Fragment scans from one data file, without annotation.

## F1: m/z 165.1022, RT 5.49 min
{72.0444[1000] / 92.0495[13] / 120.0444[34] / 165.1023[459]}
